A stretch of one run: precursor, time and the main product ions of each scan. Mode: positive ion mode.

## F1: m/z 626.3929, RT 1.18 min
626.392 18
568.339 100
550.327 3
184.073 28

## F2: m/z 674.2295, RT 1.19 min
674.224 37
616.176 100
614.178 56
557.157 4
555.166 1

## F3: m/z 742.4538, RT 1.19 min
742.450 90
616.187 1
568.338 100
550.335 3
184.072 23

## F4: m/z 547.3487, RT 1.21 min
547.347 100
544.351 1
529.336 2
505.206 1
269.209 1
187.078 3
186.078 14
185.077 12
184.073 20
127.003 1
125.000 1
86.097 1

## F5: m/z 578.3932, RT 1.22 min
578.387 19
566.321 1
520.339 100
502.329 4
451.160 1
184.073 35

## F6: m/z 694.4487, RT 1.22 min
694.448 95
634.179 1
616.172 1
579.536 8
568.335 9
555.821 1
520.339 100
518.694 1
502.327 4
184.073 29

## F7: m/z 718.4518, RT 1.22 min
718.451 95
617.174 2
616.175 13
547.333 1
544.340 100
526.328 3
184.073 26

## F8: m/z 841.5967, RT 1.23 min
783.565 5
617.178 2
616.161 2
591.317 2
590.308 4
568.338 100
567.324 3
566.332 7
550.335 3
544.357 5
544.332 12
543.321 11
542.324 14
531.251 2
494.319 4
484.263 3
483.245 4
184.072 15

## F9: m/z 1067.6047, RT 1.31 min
1067.596 100
1049.510 1
1049.447 1
1006.505 1
616.157 1
590.334 2
567.325 1
566.317 53
545.343 1
544.342 2
543.339 1
542.323 17
521.341 3
520.343 4
507.256 3
507.235 1
483.251 2
184.077 1

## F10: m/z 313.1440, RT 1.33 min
313.143 42
296.238 2
296.220 5
281.239 8
271.196 4
240.135 2
239.078 2
239.055 3
229.150 3
222.118 3
212.127 4
212.062 2
205.083 35
149.023 100
124.084 2
110.057 5
91.055 68
59.066 2

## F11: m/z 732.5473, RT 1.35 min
732.545 100
730.222 1
715.506 1
672.238 3
616.169 1
615.177 2
614.180 10
555.184 1
547.331 13
441.260 1
371.243 1
353.218 1
301.134 1
265.165 1
221.137 1
177.111 2
133.087 3
89.061 1

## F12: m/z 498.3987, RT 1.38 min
498.398 100
481.390 3
481.369 19
481.256 4
454.334 2
438.201 3
372.975 9
327.202 35
283.164 4
269.225 7
239.150 4
230.095 10
186.079 9
185.076 10
184.073 20
177.114 2
133.088 7
89.061 4

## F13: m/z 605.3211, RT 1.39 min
605.320 100
603.390 2
561.167 1
547.358 55
546.379 1
546.353 5
546.314 1
539.848 1
529.374 1
520.336 2
185.074 4
184.073 20
175.117 1
59.064 5

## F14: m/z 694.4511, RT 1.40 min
694.452 100
636.405 1
634.187 2
634.140 1
616.178 3
579.532 15
542.330 1
520.338 87
502.321 6
487.214 1
184.072 10
104.107 1

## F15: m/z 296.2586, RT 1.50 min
296.257 5
279.159 20
205.086 17
149.023 100
121.029 4

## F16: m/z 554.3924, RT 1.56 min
554.393 14
496.340 100
478.329 9
184.073 13
104.107 3

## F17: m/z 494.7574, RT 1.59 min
493.223 36
478.317 91
473.276 71
464.276 35
464.252 31
463.754 63
449.203 100
432.204 23
432.184 79
431.191 78
431.170 55
375.194 42
367.194 14
314.280 19
192.953 28
184.073 75
149.134 13
104.107 19

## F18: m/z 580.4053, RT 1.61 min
522.356 100
504.340 4
497.346 2
302.142 3
301.141 2
184.073 39

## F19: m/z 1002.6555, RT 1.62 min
1002.658 100
999.452 1
992.679 5
991.674 18
910.542 1
754.992 1
674.226 1
616.179 4
519.337 1
518.324 4
510.349 1
497.342 1
496.339 7
478.330 1
459.249 1
184.074 1
104.107 1

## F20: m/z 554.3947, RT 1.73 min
554.393 15
496.340 100
478.329 7
184.074 11
104.107 2

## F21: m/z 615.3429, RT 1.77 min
615.345 100
598.456 14
557.163 7
556.165 10
416.258 80
415.254 63
372.233 4
371.224 5
221.139 5
178.115 5
177.109 15
134.088 7
133.086 27
89.061 10
59.063 4

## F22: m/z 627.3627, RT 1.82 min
627.359 44
569.353 2
569.333 4
545.353 2
545.335 6
540.354 2
496.334 2
486.283 2
486.262 3
464.229 3
463.240 2
349.211 100
347.188 8
325.208 4
323.279 5
322.266 2
301.141 4
184.081 2

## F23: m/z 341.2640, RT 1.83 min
341.266 100
324.203 1
306.261 1
301.139 2
282.246 1
281.179 2
247.046 2
229.040 1
165.068 1
152.062 1
150.134 1
127.089 1
59.061 1

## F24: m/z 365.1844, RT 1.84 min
365.186 100
347.285 2
330.237 1
329.212 1
324.190 1
320.291 3
306.202 1
305.247 1
305.212 19
304.238 1
282.138 2
282.118 1
279.160 2
222.123 1
203.061 1
179.086 1
149.024 2
59.063 1

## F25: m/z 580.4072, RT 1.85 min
580.406 21
522.356 100
504.347 5
439.306 2
302.146 1
301.141 1
184.073 12
104.106 2

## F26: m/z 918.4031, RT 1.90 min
918.402 100
656.170 4
638.159 67
594.169 7
532.332 1
521.141 3
510.354 3

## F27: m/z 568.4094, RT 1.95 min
568.409 14
510.357 100
492.346 7
184.073 13
104.107 2

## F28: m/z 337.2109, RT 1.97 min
337.214 79
320.290 10
319.207 3
319.195 5
279.097 6
254.150 2
236.138 1
216.940 1
194.091 1
165.021 1
151.097 2
142.086 1
123.121 1
59.063 100

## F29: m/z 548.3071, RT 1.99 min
548.312 84
531.275 100
530.363 3
529.590 1
489.238 13
411.180 9
397.201 15
307.118 6
263.128 15
261.113 1
243.102 2
237.163 1
235.148 3
184.073 8
135.080 2
133.065 9
119.086 39
104.108 4

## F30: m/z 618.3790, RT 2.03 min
618.379 100
616.412 1
559.173 1
531.271 2
119.085 1
88.113 25

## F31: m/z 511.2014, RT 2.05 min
511.200 67
493.347 67
455.135 19
434.276 4
328.292 6
185.075 30
184.073 100
124.999 5
105.110 6
104.107 24
86.097 4

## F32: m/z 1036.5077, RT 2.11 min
1036.512 48
548.301 45
547.279 2
531.276 100
489.213 1
411.183 3
397.204 6
307.117 2
263.129 2
133.065 1
119.085 3

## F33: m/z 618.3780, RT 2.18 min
618.380 100
559.172 2
558.452 2
558.373 1
558.158 1
557.163 1
531.274 2
88.112 19

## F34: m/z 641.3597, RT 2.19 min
641.369 100
605.379 1
605.364 4
581.456 4
581.429 4
581.380 9
581.249 4
581.230 1
524.357 5
464.357 3
464.321 1
345.223 2
197.099 6
111.091 40

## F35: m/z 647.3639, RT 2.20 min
629.361 2
617.609 2
611.319 4
611.200 2
587.467 4
587.272 2
587.216 4
587.175 2
562.319 2
553.377 1
553.255 100
549.377 1
546.374 1
367.218 3
331.235 3
330.234 2
329.229 1
117.100 4

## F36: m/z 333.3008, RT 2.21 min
333.304 72
316.169 7
315.194 20
298.203 59
273.088 100
255.079 12
254.991 24
250.226 36
250.201 6
250.174 36
242.183 24
235.206 23
213.067 41
213.051 28
205.190 11
151.095 77
89.061 18
59.062 15

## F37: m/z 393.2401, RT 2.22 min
393.243 100
376.355 1
352.239 2
352.193 6
333.033 1
333.011 2
311.174 18
310.168 8
309.181 3
281.161 4
280.159 3
213.060 1
167.028 2
151.026 6
150.026 11
149.022 16
113.134 1
59.063 2

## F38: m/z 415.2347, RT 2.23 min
355.215 25
313.206 3
295.195 100
119.085 4

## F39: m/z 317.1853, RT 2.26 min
317.187 100
300.305 1
300.265 3
300.247 2
300.145 2
300.122 1
299.196 4
299.176 5
299.141 2
282.139 2
257.244 3
257.005 2
234.072 2
220.933 1
197.108 1
136.931 2
136.088 1
102.095 2

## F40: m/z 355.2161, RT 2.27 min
355.218 14
337.275 1
313.202 2
296.200 1
295.194 100
263.234 2

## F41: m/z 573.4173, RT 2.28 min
573.416 100
571.593 2
555.331 3
554.837 1
554.345 1
517.290 4
514.304 5
513.245 1
513.207 3
487.278 1
453.184 25
385.280 1
368.331 1
317.186 5
279.161 1
279.053 1
261.046 1
217.051 1

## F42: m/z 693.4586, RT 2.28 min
693.454 100
657.374 1
651.439 2
633.490 1
633.420 18
633.343 1
633.200 3
633.174 3
573.413 31
573.345 5
552.439 1
546.370 2
524.356 1
415.277 2
414.275 2
413.281 2
377.199 2
377.124 1

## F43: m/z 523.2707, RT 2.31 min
523.276 100
506.361 29
506.314 2
505.412 2
505.349 15
450.164 6
447.301 2
343.154 1
341.311 3
331.144 3
235.144 4
185.076 8
184.074 42
125.002 3
104.105 5
59.063 11

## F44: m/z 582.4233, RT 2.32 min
582.425 13
524.370 100
506.361 8
184.073 11
104.107 2

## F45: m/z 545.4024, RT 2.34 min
545.403 100
543.655 1
528.332 1
506.359 1
487.278 10
485.218 1
485.102 1
341.310 1
248.212 1
184.071 3
104.106 1

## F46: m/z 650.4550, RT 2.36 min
650.446 100
633.328 1
633.304 1
524.371 94
506.360 6
184.073 17
104.108 1

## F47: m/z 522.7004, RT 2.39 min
507.353 12
506.380 12
506.356 20
504.366 17
504.339 25
501.303 23
500.804 27
492.301 36
491.797 22
477.248 7
477.228 11
460.218 14
459.220 87
403.210 9
358.671 10
290.936 8
184.073 100
104.107 24

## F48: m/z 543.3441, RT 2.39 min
543.346 100
514.311 1
513.809 5
507.360 2
506.360 13
506.293 2
503.255 1
460.215 1
459.219 3
447.225 1
373.198 1
341.304 4
323.221 1
316.951 1
240.099 2
236.979 1
162.946 2
104.107 8

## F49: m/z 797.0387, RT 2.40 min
797.036 61
785.449 3
626.310 3
547.356 12
546.355 100
525.375 14
524.371 73
507.365 2
506.385 1
506.356 8
488.272 1
487.281 16
184.073 6
104.108 5

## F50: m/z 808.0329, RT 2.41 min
808.040 20
772.542 1
562.317 2
547.354 15
546.353 100
488.283 3
487.278 22
184.074 2
104.107 2

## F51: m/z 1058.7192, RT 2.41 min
1058.722 100
1055.831 1
1055.358 1
1048.746 3
1048.702 1
1047.734 12
797.045 1
546.348 3
538.387 1
525.376 1
524.375 5
506.362 1
487.279 1

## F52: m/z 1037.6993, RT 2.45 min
1037.697 90
1028.671 11
1027.741 1
1027.675 23
985.612 1
967.638 1
966.611 2
797.545 4
797.041 3
547.352 7
546.355 31
526.378 2
525.376 13
524.371 100
506.364 4
487.280 3
184.074 3
104.106 2

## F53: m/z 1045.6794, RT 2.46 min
1045.677 100
1043.626 2
1001.607 1
984.591 3
982.575 2
805.512 2
805.032 6
638.312 6
637.305 4
564.328 4
563.335 3
562.324 2
547.365 1
546.350 3
525.373 10
524.370 61
506.360 2
184.070 2

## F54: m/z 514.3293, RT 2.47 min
514.337 100
506.346 15
497.384 17
492.812 23
484.310 13
483.809 12
461.333 3
455.250 4
448.262 7
443.235 9
413.262 7
405.216 5
341.304 14
328.206 4
310.329 6
304.017 7
247.129 4
171.025 8

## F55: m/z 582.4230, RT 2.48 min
582.427 14
524.371 100
506.361 8
300.290 1
184.073 11
104.107 3

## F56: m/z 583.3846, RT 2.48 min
583.390 54
525.375 100
524.371 12
507.364 7
300.290 1
219.174 79
203.143 2
185.075 2
184.073 8
163.112 1
104.108 2

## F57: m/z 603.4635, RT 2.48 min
603.458 77
545.345 1
542.240 3
339.221 2
321.210 100
320.190 1
263.052 1
262.049 2

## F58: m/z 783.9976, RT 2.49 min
784.007 34
725.492 4
725.440 4
724.345 4
722.912 3
637.316 5
581.241 6
546.372 2
543.843 4
541.397 4
525.378 20
525.182 4
524.370 100
506.367 10
501.298 9
341.305 3
184.072 12
104.106 5

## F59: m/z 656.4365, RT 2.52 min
639.313 100
638.310 3
637.303 3
583.252 32
582.248 9
581.242 2
527.188 6
526.186 3
394.091 1

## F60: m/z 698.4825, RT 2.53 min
698.485 68
639.317 1
638.310 73
638.162 9
637.308 8
594.178 2
582.248 19
581.242 5
526.186 4
524.372 100
521.145 1
506.364 6
184.073 6
104.107 1

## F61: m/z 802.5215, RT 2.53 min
802.533 100
784.522 3
742.467 2
742.281 5
741.477 31
660.280 4
659.291 6
637.313 3
637.298 2
631.164 2
546.350 5
524.378 4
520.271 72
477.228 3
464.245 4
459.221 37
283.260 2
184.073 2

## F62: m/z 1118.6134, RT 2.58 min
1118.626 100
1048.720 1
979.457 1
660.304 1
589.333 4
588.356 2
547.361 1
546.352 2
482.325 72
464.316 11
421.270 1
341.305 9

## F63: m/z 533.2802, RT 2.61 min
533.280 100
413.184 3
412.190 2
399.208 4
398.202 3
397.203 1
309.122 1
308.123 1
265.136 2
264.132 2
263.127 1
236.150 1
135.075 1
134.068 2
133.065 3
121.092 2
120.089 11
119.086 18

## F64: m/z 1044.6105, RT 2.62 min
1044.610 26
984.532 1
654.332 49
637.305 100
581.240 11
525.179 2
408.368 3
391.342 1
391.285 7

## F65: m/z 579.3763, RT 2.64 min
579.377 53
571.413 3
570.911 7
459.208 1
301.233 1
301.140 100
213.062 2
89.060 2
59.061 3

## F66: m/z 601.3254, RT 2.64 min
601.326 100
592.925 8
519.336 2
454.363 2
177.112 3
133.087 5
89.061 2
71.062 23
57.080 1

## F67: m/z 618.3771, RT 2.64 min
618.376 100
583.422 1
559.216 1
559.162 5
558.158 1
531.276 4
531.250 1
500.171 1
485.130 1
477.369 1
411.179 1
397.213 1
263.119 1
184.070 1
119.083 1
88.112 24
88.076 1

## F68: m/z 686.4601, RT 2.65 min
686.460 17
669.361 5
645.315 4
637.315 4
627.329 8
616.200 5
581.242 19
545.443 5
503.330 6
413.227 4
408.304 3
391.284 100
279.158 36
261.153 3
205.085 7
184.069 4
167.037 8
149.023 32

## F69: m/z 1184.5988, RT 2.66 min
1184.603 65
654.332 5
637.302 14
581.242 1
548.299 11
547.354 1
531.274 100
411.181 3
397.198 5
307.115 2
263.128 1
119.084 2

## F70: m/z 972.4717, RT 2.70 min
972.458 53
955.621 6
912.645 5
912.283 5
659.298 5
654.334 13
638.300 12
637.307 84
617.200 4
616.223 7
616.180 100
581.253 6
554.264 6
553.253 6
531.267 29
525.171 8
336.127 9
335.132 13

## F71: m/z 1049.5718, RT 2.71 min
1049.564 100
989.549 2
659.288 41
546.355 1
413.332 2
413.266 47
301.148 1

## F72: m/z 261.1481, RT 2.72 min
244.127 18
201.060 12
160.037 18
160.004 4
159.111 11
159.031 29
158.998 40
147.079 11
141.004 17
140.005 41
119.098 6
99.979 10
98.976 100
67.059 10
54.984 13

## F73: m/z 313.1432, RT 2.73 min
313.145 48
296.194 4
295.214 2
278.223 4
271.170 7
239.066 8
212.122 7
205.085 46
192.975 2
170.121 5
170.084 5
151.078 2
149.022 100
123.080 3
95.087 2
91.054 87
65.045 2
65.039 3

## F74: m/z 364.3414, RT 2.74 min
347.313 52
347.278 3
329.279 3
329.247 2
329.218 2
323.143 2
281.166 1
189.165 1
175.143 2
152.058 3
151.096 100
147.114 3
135.113 2
133.086 11
107.068 3
89.060 18
86.074 2
81.069 3

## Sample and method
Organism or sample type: Mus musculus
Method: QTOF positive mode
Material: liver
Genotype: wild type
Medium: high fat diet for 10 weeks
Study: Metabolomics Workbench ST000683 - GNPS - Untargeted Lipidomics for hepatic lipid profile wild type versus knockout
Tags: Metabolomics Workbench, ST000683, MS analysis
